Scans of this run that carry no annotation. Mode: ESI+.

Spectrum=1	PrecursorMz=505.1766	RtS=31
m/z|intensity
98.0597|270
103.0502|309
103.0883|313
110.0277|429
112.0482|273
120.0809|10000
123.0639|336
127.0380|829
145.0477|316
146.0691|339
149.0603|1201
161.0292|393
163.0634|752
166.0859|5825
167.0869|629
183.0504|569
241.0056|263
255.0571|320
277.0012|359
279.0339|423
399.0686|256

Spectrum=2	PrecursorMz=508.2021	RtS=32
m/z|intensity
103.0554|498
120.0808|10000
121.0828|225
127.0378|416
131.0501|256
149.0635|786
159.0379|264
163.0589|460
164.0605|312
166.0876|7935
174.0367|307
191.0364|266
200.0445|232
203.0591|288
204.0843|477
216.9972|222
227.9737|239
257.0652|222
261.0448|276
263.0572|222
279.0429|227
365.1088|2104

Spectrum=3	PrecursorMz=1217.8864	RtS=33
m/z|intensity
163.0622|384
204.0855|216
325.1123|596
343.1251|848
360.1534|770
362.0977|10000
363.0983|822
365.1047|1173
366.1078|324
407.0407|227
533.1550|6021
533.6570|3386
534.1522|1263
534.6601|260
535.1522|213
704.2110|945
704.7020|479

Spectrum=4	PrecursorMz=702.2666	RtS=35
m/z|intensity
127.0382|275
145.0503|1274
163.0610|3972
200.0459|290
263.0613|229
272.0645|822
281.0706|579
325.1136|1842
343.1256|407
344.0847|226
353.0915|1813
362.0971|10000
363.0999|649
365.1057|1152

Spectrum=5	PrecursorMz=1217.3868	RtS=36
m/z|intensity
163.0568|374
204.0864|270
325.1096|985
343.1206|1053
360.1486|580
362.0966|9741
363.1012|1788
365.1106|1370
366.1316|402
367.1117|306
513.2111|317
528.1168|351
533.1563|10000
533.6587|4590
534.1609|1111
534.6531|276
535.6603|306
704.2107|1168
704.7170|1085
705.2134|580
857.2352|251
876.3033|296

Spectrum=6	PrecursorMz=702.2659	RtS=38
m/z|intensity
85.0283|208
91.0401|258
127.0392|307
145.0500|930
163.0605|3394
182.0324|209
263.0617|503
272.0637|774
281.0703|880
325.1126|1295
326.1147|261
343.1240|421
344.0873|629
353.0905|1938
362.0968|10000
363.0977|705
365.1047|1740

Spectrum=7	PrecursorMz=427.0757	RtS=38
m/z|intensity
155.0063|537
155.0242|543
170.9943|1234
172.1421|617
179.0214|600
182.0290|720
182.9979|571
189.0087|1978
191.0345|1188
201.0073|2830
203.0275|1479
207.0175|1166
219.0181|1479
237.0292|2063
240.0239|629
255.0479|514
261.0299|3789
263.0620|674
272.0663|777
279.0404|10000
280.0358|737
297.0552|668

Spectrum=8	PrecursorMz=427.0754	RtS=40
m/z|intensity
134.9960|635
158.9966|894
170.9988|826
177.0050|715
179.0183|562
185.0122|890
189.0060|571
201.0075|1163
203.0226|690
204.9998|468
209.0467|613
211.9502|486
219.0182|2040
237.0315|1913
261.0316|4971
262.0296|835
276.9914|443
279.0395|10000
280.0421|920
297.0407|507
321.0499|507
366.1099|660

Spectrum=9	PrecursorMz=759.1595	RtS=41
m/z|intensity
98.9764|638
134.0288|712
261.0277|3108
279.0438|3328
282.0552|685
321.0502|5244
365.1136|865
417.0505|3726
419.0396|2661
420.0730|845
435.0555|6226
436.0598|712
437.0584|1770
475.0913|792
483.1036|10000
484.1136|1198
485.1192|672
543.1252|1265
553.0658|672
555.0103|638
603.1412|5132
604.1510|759

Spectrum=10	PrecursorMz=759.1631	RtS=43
m/z|intensity
177.0139|596
261.0296|2369
279.0355|3997
280.0423|1600
321.0482|4624
348.0033|586
362.1041|596
365.1053|685
393.0756|685
413.0508|1051
417.0536|2322
419.0425|1459
435.0591|3677
436.0508|696
437.0566|816
444.0613|1355
464.0118|602
483.1014|10000
484.0991|1067
484.1357|737
603.1429|2600
604.1547|1036

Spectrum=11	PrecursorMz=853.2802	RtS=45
m/z|intensity
185.0325|534
204.0832|1760
328.0069|635
342.0917|704
365.1098|1760
389.0320|654
440.0162|641
485.1077|616
509.1256|515
511.1627|10000
512.1653|2150
521.0536|848
538.0419|515
732.5977|522

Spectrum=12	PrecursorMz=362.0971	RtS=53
m/z|intensity
97.0314|10000
110.0097|4084
121.0338|3569
135.1148|3538
152.9912|3279
158.9988|4727
164.0178|3762
167.0213|8359
168.0045|3184
170.9960|3247
182.0336|9033
182.1609|3472
191.0388|9487
195.0169|3762
195.0567|3313
201.0150|3184
255.0468|3376
261.0307|8682
272.0670|4309
279.0483|3665
281.0723|3376
321.0435|4404

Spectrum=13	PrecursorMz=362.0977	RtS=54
m/z|intensity
98.9817|4417
127.0384|3496
145.0468|3406
163.0600|5552
170.9964|3220
182.0347|8989
189.0040|6440
191.0399|10000
201.0078|3281
213.0040|3159
237.0268|3345
241.9702|3958
261.0323|7422
268.9798|3467
279.0412|5796
280.0444|3865
281.0001|3772
302.0831|3345
305.0826|4019
305.1193|3435
321.0625|3159
347.0977|3435

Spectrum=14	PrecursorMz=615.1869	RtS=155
m/z|intensity
204.0400|230
279.0945|356
301.0729|1726
302.0735|309
337.1049|10000
338.1089|2329
339.1107|251
403.9815|230
465.0289|216

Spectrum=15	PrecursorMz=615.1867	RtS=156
m/z|intensity
210.0009|208
301.0723|1192
304.6704|245
330.8249|201
337.1046|10000
338.1074|1294
339.1212|330
391.0071|208
394.0707|216
411.4768|336
430.9102|210
435.1430|235
468.9303|231
476.0063|210
484.9269|201
497.3154|264

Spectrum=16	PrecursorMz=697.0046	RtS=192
m/z|intensity
147.1139|2512
173.1296|3210
189.0877|3574
215.1377|2408
217.0820|4062
231.0965|2449
310.1769|8989
387.1960|5210
388.2055|2529
415.2293|2263
421.2093|4033
433.1528|2507
439.2208|2625
472.2865|4114
500.2841|3877
501.2842|2438
540.2683|10000
541.2754|2490
601.3354|2455
629.3300|9619
630.3297|3110
688.3687|3953

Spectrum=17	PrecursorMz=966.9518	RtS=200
m/z|intensity
213.0886|4866
231.0975|5063
243.1342|3389
298.1750|1860
310.1764|4744
312.1551|2888
326.1726|8057
330.1667|3206
344.1846|3025
413.2024|1849
439.2151|2856
455.2139|2222
473.2272|3835
524.2310|1790
540.2676|5210
542.2449|2930
560.2541|3694
655.3291|2634
673.3360|1958
740.3842|1967
742.3635|1760
966.9567|10000

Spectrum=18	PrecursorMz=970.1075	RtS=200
m/z|intensity
213.0868|7314
215.1382|2563
231.0973|4446
298.1747|1948
310.1765|3462
326.1706|8477
344.1842|3069
473.2210|2191
474.2296|2158
524.2363|2957
540.2667|6060
541.2664|2238
542.2494|3755
543.2552|2051
560.2568|2246
653.3437|2130
655.3304|2266
740.3796|1943
966.4458|3228
966.9556|10000
967.4560|4163
967.9454|4895

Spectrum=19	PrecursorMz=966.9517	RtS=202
m/z|intensity
199.0701|2472
201.1247|2727
213.0865|7720
231.0987|8389
243.1367|5698
308.1673|3267
310.1786|9517
312.1645|3059
326.1699|10000
327.1745|3882
344.1830|5664
413.2084|3818
445.2239|2839
455.2125|3894
473.2228|3252
524.2357|3950
526.2855|3943
540.2649|6587
541.2749|2825
542.2493|3528
740.3974|2556
966.9525|9536

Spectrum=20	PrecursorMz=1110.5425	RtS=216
m/z|intensity
183.1520|660
187.1407|832
189.0909|591
211.1457|819
219.1113|965
286.1760|10000
287.1756|845
288.1768|857
526.1862|622
534.2199|591
864.3854|629
913.9299|591
933.0210|533
935.9763|508
962.4863|622
981.6879|908
1015.2296|571
1038.9932|927
1039.2679|1162
1039.4901|1149
1039.5609|571
1039.7706|629

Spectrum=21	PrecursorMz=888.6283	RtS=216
m/z|intensity
120.0814|656
121.0843|468
129.1003|812
159.1103|374
183.1491|4026
184.1499|548
189.1237|837
191.1170|641
211.1447|3599
212.1474|468
219.1141|1151
231.0969|352
259.0861|348
286.1765|10000
287.1801|1368
348.1522|377
382.1389|350
477.1861|551
518.8348|365
614.3108|414
785.3546|568
808.3942|438

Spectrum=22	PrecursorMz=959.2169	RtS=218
m/z|intensity
86.0969|210
102.0552|270
143.1164|431
171.1118|241
183.1490|2915
189.1255|388
211.1447|2971
212.1478|521
284.1707|249
286.1764|10000
287.1801|1963
288.1800|495
385.2402|403
673.3115|214
729.3480|202
734.8301|210
858.4083|595
858.9116|548
859.1476|248
859.3963|244
888.4257|238

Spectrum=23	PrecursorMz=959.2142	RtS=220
m/z|intensity
102.0561|586
183.1504|4453
190.1282|560
211.1452|3584
212.1481|607
243.1435|570
252.1385|884
286.1783|10000
287.1731|958
302.1729|732
338.1121|900
385.2391|848
599.3834|623
635.3331|638
729.3468|581
762.3329|539
787.8766|591
820.1727|544
826.1329|691
831.3455|576
834.9021|654
887.6646|623

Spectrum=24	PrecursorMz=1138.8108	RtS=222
m/z|intensity
82.9456|790
183.1500|4551
189.1244|1277
211.1498|1151
233.1694|1165
286.1776|10000
287.1812|1136
288.1857|1122
385.2302|840
812.0576|769
879.0190|790
888.4727|974
967.1795|1044
1038.0042|911
1038.2449|1482
1042.9995|861
1043.7736|1052
1067.2531|1094
1067.5115|1814
1067.5630|776
1067.7777|1200
1138.8118|1624

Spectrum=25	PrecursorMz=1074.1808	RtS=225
m/z|intensity
183.1488|1381
189.1238|501
211.1448|1157
212.1472|515
252.1289|450
286.1756|10000
287.1764|1344
373.2391|434
385.2414|420
386.2508|341
401.2405|547
543.2418|323
774.9988|519
868.7131|337
939.7544|376
940.0989|1027
940.4250|381
945.7762|349
978.7914|494
979.1328|448
979.7997|360
980.1203|337

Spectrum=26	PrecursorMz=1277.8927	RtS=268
m/z|intensity
138.0557|7690
139.0562|888
144.0620|1504
168.0649|5957
169.0602|1000
183.1488|2489
185.1628|1014
186.0784|4055
204.0873|6323
205.0959|2042
211.1472|1371
213.1649|1259
298.1769|804
310.2117|2874
351.7155|1077
355.1991|874
356.1821|930
366.1380|10000
367.1452|3279
412.2487|804
552.3259|1510
1014.4009|1042

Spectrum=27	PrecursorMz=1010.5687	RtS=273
m/z|intensity
136.0770|3403
169.1346|5283
183.1489|5312
197.1281|7119
205.1183|9253
211.1448|4531
230.1118|5952
280.1690|4187
298.1791|4224
325.1878|10000
396.2241|8608
408.2207|3748
426.2350|6060
448.2330|4177
509.3047|8486
566.3302|3794
572.3250|8281
572.8297|4224
622.3922|5552
729.4019|4431
862.4724|8125
933.5176|4033

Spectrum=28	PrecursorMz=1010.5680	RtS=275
m/z|intensity
136.0780|3828
143.1181|3435
169.1357|7344
183.1481|4326
197.1283|7041
205.1208|5483
211.1450|3787
252.1119|4241
268.1661|4302
280.1662|5703
298.1772|4128
325.1880|10000
396.2231|9990
426.2339|4216
448.2314|4595
509.3060|7720
572.3281|6050
572.8280|5283
622.3979|4814
729.4026|4050
740.3648|3250
862.4729|4434

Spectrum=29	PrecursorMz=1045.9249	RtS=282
m/z|intensity
169.0969|2712
183.1502|6733
198.1215|2756
211.1456|4683
217.1352|2517
226.1192|10000
268.1699|4727
318.1445|2720
367.2357|2756
410.2419|5005
473.2433|3030
480.3243|2554
550.3054|2338
566.3238|2900
578.3176|2432
584.3022|2223
585.3052|2345
677.4176|2288
682.3602|2698
776.4633|2842
889.5477|4094
1038.5372|2367

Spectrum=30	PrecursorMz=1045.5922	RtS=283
m/z|intensity
136.0750|3220
183.1502|5420
211.1453|3435
217.1314|2849
226.1194|10000
227.1154|2107
233.1261|2703
261.1224|1956
268.1670|3083
318.1446|2625
323.1717|2286
340.1690|3308
344.1972|1929
367.2334|5127
410.2409|3748
453.2460|2070
473.2437|2734
578.3173|2798
677.3895|2286
776.4656|2400
1037.5531|3137
1038.0425|2130

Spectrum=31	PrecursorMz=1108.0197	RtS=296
m/z|intensity
86.0977|1367
138.0551|1515
183.1481|2401
195.0750|1302
197.1273|1470
198.1248|1515
209.0935|1379
211.1471|3928
226.1185|10000
227.1008|1547
227.1233|2214
228.1290|1302
323.1686|1335
339.1969|2305
345.1779|7700
346.1865|2150
408.2635|1310
436.2556|2317
453.2474|1592
598.3043|2253
697.3813|1560
780.4277|2029

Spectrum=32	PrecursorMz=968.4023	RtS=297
m/z|intensity
136.0743|1334
138.0547|1300
183.1503|3921
198.1252|1810
211.1451|3352
217.1343|1274
226.1194|10000
226.1547|1915
261.1246|1400
323.1736|1927
324.2285|1831
340.1600|1566
344.1966|1434
354.1772|1357
366.1377|1500
410.2401|1549
436.2581|2084
473.2460|1290
511.2887|1375
624.3743|1979
629.3251|1467
716.3569|1715

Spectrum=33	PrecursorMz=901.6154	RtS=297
m/z|intensity
115.0885|3145
120.0824|1823
129.1038|1835
136.0746|2178
138.0524|2052
169.1331|2374
183.1502|7466
198.1243|3916
211.1431|5518
217.1324|1686
226.1199|10000
227.1216|2207
245.1298|2693
268.1640|2303
323.1717|3962
340.1592|1915
354.1790|2321
436.2584|2886
453.2449|1826
598.2943|2234
716.3505|2413
776.4561|1680

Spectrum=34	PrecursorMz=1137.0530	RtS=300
m/z|intensity
129.1027|1614
136.0771|1797
183.1504|4556
198.1245|4807
211.1439|6406
217.1316|1471
226.1178|10000
226.1503|1526
227.1222|2197
245.1258|1650
260.1055|1464
282.1769|2113
308.1968|1464
323.1726|1897
354.1790|1951
436.2533|3589
453.2468|3059
459.2373|1617
473.2376|2363
578.3014|1447
624.3809|1963
917.4582|1592

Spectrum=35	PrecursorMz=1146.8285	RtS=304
m/z|intensity
136.0775|1582
183.1465|2966
198.1246|3279
211.1434|3521
226.1182|10000
227.1235|2983
268.1685|1770
339.2037|2505
340.1572|1716
365.2008|1722
408.2628|1561
410.2401|2998
422.2377|2291
436.2551|2917
453.2387|1680
473.2390|1760
480.3127|1696
566.3285|1631
598.3074|2028
697.3707|1593
1059.6255|2462
1143.6542|2103

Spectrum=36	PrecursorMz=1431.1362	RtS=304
m/z|intensity
169.1319|1505
183.1494|3494
198.1243|1616
211.1441|4963
226.1179|10000
226.1548|2325
227.1221|1680
323.1712|4087
327.1623|2167
339.2005|2235
340.2028|1394
408.2592|1290
436.2542|5269
470.2393|1915
507.2238|1388
511.2852|1405
624.3665|2318
625.3721|1407
640.3618|1942
640.8868|1791
862.4784|1357
1059.6226|1334

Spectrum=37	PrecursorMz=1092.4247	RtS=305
m/z|intensity
110.0713|1448
169.0963|1371
183.1504|3464
197.1264|2266
198.1236|1925
199.1066|1440
211.1446|5693
212.1420|1276
217.1303|1486
226.1185|10000
226.1554|1753
227.1221|1322
233.1293|1421
245.1284|2216
318.1435|2216
323.1741|2063
354.1752|1772
410.2437|1577
436.2576|1661
566.3302|1288
598.2961|1674
624.3665|1647

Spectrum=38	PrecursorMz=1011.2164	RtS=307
m/z|intensity
110.0715|1443
120.0801|1416
136.0749|1958
169.0954|1458
169.1327|2793
183.1479|3923
198.1247|2334
211.1446|4126
226.1187|10000
226.1538|1550
227.1214|1824
245.1279|2556
268.1669|1460
323.1715|1929
327.1696|1671
339.1996|1820
354.1723|1615
436.2535|3293
453.2419|2117
511.2865|1364
624.3712|1707
905.5170|1475

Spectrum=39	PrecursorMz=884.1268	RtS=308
m/z|intensity
110.0714|1431
120.0801|1621
129.1039|1316
136.0752|1641
169.1361|1444
183.1489|3193
198.1250|3230
209.0908|1431
211.1450|3640
217.1361|1440
226.1189|10000
226.1601|1392
227.1172|1864
245.1274|1683
261.1260|1602
268.1679|1257
318.1470|1273
323.1754|2130
327.1638|1786
339.1986|1536
436.2555|2255
598.3190|1481

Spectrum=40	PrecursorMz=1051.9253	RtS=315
m/z|intensity
169.1343|1532
183.1495|4229
197.1311|1515
203.1200|1888
205.1199|1201
211.1443|2178
226.1199|10000
252.1110|1225
257.1241|1306
323.1728|2073
354.1755|3306
436.2563|2181
452.2890|1566
453.2461|1469
470.2432|1611
507.2235|1934
511.2813|1315
598.2992|1942
624.3667|2126
625.3790|1204
697.3683|1436
729.4006|1484

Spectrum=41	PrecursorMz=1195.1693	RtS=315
m/z|intensity
183.1491|9844
211.1451|8350
226.1186|10000
268.1274|5327
286.1379|6147
298.1776|3416
309.1579|2355
323.1662|2942
371.2297|2212
381.2148|3613
399.2234|7021
436.2575|8535
437.2693|2722
507.2185|3496
598.3113|2230
624.3694|3801
697.3669|2250
946.5458|3733
1059.6215|2710
1060.5830|2729
1060.9174|2830
1144.6553|3650

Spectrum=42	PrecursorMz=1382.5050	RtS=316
m/z|intensity
183.1481|4377
211.1481|3687
226.1227|4651
244.1670|3535
268.1636|6011
340.1906|3318
367.2382|4810
410.2401|9780
453.2415|3132
460.2214|3713
473.2376|3276
480.3167|4495
566.3297|5498
567.3271|3181
578.2930|5889
677.3909|3337
736.3663|6567
1284.6934|3796
1285.7170|3777
1363.7159|10000
1364.7354|8940
1365.7462|4324

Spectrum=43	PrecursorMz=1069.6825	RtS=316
m/z|intensity
86.0979|2144
183.1506|5581
184.1494|2632
198.1243|2505
211.1429|5049
226.1183|10000
227.1232|1982
323.1705|3845
339.2024|2267
354.1850|2708
415.2497|1761
436.2624|3271
453.2404|3374
507.2168|1736
511.2888|2996
572.3300|1969
598.2982|2373
624.3721|2649
640.3775|2075
697.3688|1791
862.4742|2126
946.5406|1906

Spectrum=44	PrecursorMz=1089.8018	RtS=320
m/z|intensity
169.1319|1565
183.1489|3708
198.1272|1604
211.1467|3433
226.1208|10000
268.1316|2223
323.1703|2009
354.1752|3005
381.2157|1738
397.2276|1497
399.2168|2488
436.2558|3608
453.2605|1761
454.2494|1401
511.2909|1503
512.2996|1423
533.3156|1440
598.2970|1699
624.3763|1733
625.3791|1497
776.4705|1548
946.5296|1384

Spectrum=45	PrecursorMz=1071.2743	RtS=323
m/z|intensity
129.1036|1678
169.1350|2408
183.1483|3325
198.1206|1877
211.1433|3298
226.1176|10000
226.1527|1819
261.1230|1761
318.1412|1781
323.1684|4080
325.1895|2120
354.1755|1980
396.2358|1954
410.2393|2203
436.2536|3408
453.2450|2069
507.2291|1781
552.3225|1986
572.3245|2050
626.3735|2479
862.4775|1775
1059.6178|1890

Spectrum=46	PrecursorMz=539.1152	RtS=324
m/z|intensity
173.0054|621
188.9529|516
224.9576|563
288.9628|598
289.9282|651
304.9054|569
320.9634|516
321.9989|698
345.9567|516
361.0411|563
370.8707|639
404.1945|621
410.7999|627
423.0964|563
426.0839|533
444.4933|774
450.1117|657
480.1068|1172
481.1100|938
509.1078|833
515.4116|539
539.1088|10000

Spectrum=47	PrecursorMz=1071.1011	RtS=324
m/z|intensity
183.1517|3516
198.1275|3040
200.1393|1694
211.1414|2380
226.1183|10000
226.1598|1533
280.1607|1362
323.1683|1760
327.1695|2275
339.2307|1378
436.2566|2452
453.2428|2083
470.2401|1251
480.3227|1412
507.2265|1384
511.2883|1351
572.3201|1467
598.3036|1495
697.3717|1583
753.4462|1312
850.4749|1318
881.5195|1262

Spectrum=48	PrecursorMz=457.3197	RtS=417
m/z|intensity
239.1338|1046
257.1426|2595
258.1437|433
275.1537|10000
276.1564|1226
277.1859|508
293.1636|5137
294.1672|574
311.1757|506

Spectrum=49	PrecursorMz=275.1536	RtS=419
m/z|intensity
102.9699|152
134.0841|173
146.9919|197
165.0071|282
175.0647|197
181.0405|162
187.1378|180
205.0731|195
221.1189|156
226.1693|154
228.2355|158
239.1308|3127
239.1819|162
240.1324|229
241.1357|193
241.1695|175
255.0326|227
257.1409|2355
257.8629|158
258.1408|631
259.1395|242
275.1529|10000

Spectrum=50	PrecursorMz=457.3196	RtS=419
m/z|intensity
239.1310|1470
240.1339|245
257.1460|1409
275.1528|10000
276.1564|1809
277.1576|217
277.1818|393
293.1639|5259
294.1660|626
311.1742|873

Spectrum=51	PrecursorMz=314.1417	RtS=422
m/z|intensity
105.0343|1471
106.0437|704
126.9693|670
149.0587|4497
150.0715|774
170.9883|698
179.0577|732
189.0505|690
191.1535|795
193.0779|676
199.0010|739
239.1339|1736
240.1365|844
243.1238|760
257.1417|3088
273.1100|955
275.1526|10000
276.1573|753
277.1540|690
291.1254|920
293.1627|5522
308.1731|690

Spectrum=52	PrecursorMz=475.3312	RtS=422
m/z|intensity
117.0897|470
135.0823|470
163.0135|423
179.0207|389
233.0685|380
239.1359|1038
257.0187|355
257.1064|338
257.1460|1935
275.1518|10000
276.1661|812
293.1659|4854
294.1737|940
295.0536|372
310.1284|393
311.1695|568
312.1978|423
314.8532|359
318.9884|637
343.0913|367
439.3099|543

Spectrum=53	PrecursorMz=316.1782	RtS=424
m/z|intensity
100.9549|1011
101.9440|735
102.9754|870
105.0316|1118
149.0601|4604
169.0181|686
184.1433|799
207.0561|905
216.1192|806
239.1282|1747
240.1455|1047
241.1442|792
257.1446|4504
258.1556|721
271.1003|743
275.1530|10000
276.1562|1245
279.1235|735
293.1631|4858
294.1646|728
309.1370|1089
311.1724|2200

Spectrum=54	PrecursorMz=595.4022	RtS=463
m/z|intensity
177.0049|244
313.2722|203
317.1776|5820
318.1809|1516
319.1580|533
335.1883|10000
336.1941|1875
337.2035|246
353.2033|269
426.3213|230
592.4922|260

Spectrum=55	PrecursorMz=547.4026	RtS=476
m/z|intensity
133.9766|647
217.0810|875
218.0327|461
220.1009|491
224.9633|659
250.0364|473
254.9450|575
293.1800|1624
299.0724|575
299.2010|983
311.1908|10000
312.1927|1324
329.1996|5161
341.1943|467
344.1988|515
352.1743|551
369.2032|551
389.2506|497
419.3154|623
489.2964|491
545.3631|575

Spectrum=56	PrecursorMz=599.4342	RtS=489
m/z|intensity
319.1949|2429
320.2080|260
321.2349|500
335.1848|514
337.2051|10000
338.2091|1644
339.2203|346
355.2172|2406
356.2167|237

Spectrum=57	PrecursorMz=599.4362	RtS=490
m/z|intensity
170.0341|223
184.0731|217
264.2767|231
319.1957|2179
320.1988|554
321.2200|357
337.2047|10000
338.2101|1295
339.2103|354
355.2162|2206
356.2130|389

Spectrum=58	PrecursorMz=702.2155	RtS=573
m/z|intensity
167.0559|2222
184.0750|2759
223.0656|4436
224.0693|1165
225.0425|2852
281.0539|1165
285.0098|2493
286.9998|960
297.0863|1040
299.0647|6436
300.0643|1198
341.0184|2451
355.0717|10000
356.0731|3064
357.0703|2722
359.0297|4080
360.0298|2188
361.0283|1447
371.1013|2312
373.0862|1864
429.0878|1848
430.0936|1040

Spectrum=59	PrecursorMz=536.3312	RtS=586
m/z|intensity
147.1157|911
251.2144|502
253.0456|5581
254.0456|2150
254.1052|616
271.0552|1233
282.2809|4458
283.2872|928
307.1089|1381
308.1049|889
309.1083|4937
310.1089|1244
350.3423|556
363.1858|578
364.1723|660
365.1703|10000
366.1771|2035
383.1810|1097
419.2271|469
421.2394|627
477.2905|524
480.5140|480

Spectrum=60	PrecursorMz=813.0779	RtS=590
m/z|intensity
81.0714|649
100.0881|629
117.0931|1407
175.1307|1121
184.0754|10000
185.0798|1332
262.1944|643
291.2162|674
349.2755|548
389.2562|1523
429.2815|643
447.3040|1121
505.3379|2454
507.3360|548
621.4131|1262
622.4120|860
627.5363|563
679.4609|1880
737.5055|1121
793.5258|543
795.5402|789
796.5457|1126

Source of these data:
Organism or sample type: Homo sapiens
Instrument: maXis
Method: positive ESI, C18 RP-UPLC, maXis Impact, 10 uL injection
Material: breast milk
Clinical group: healthy
Extract: methanol-water (4:1)
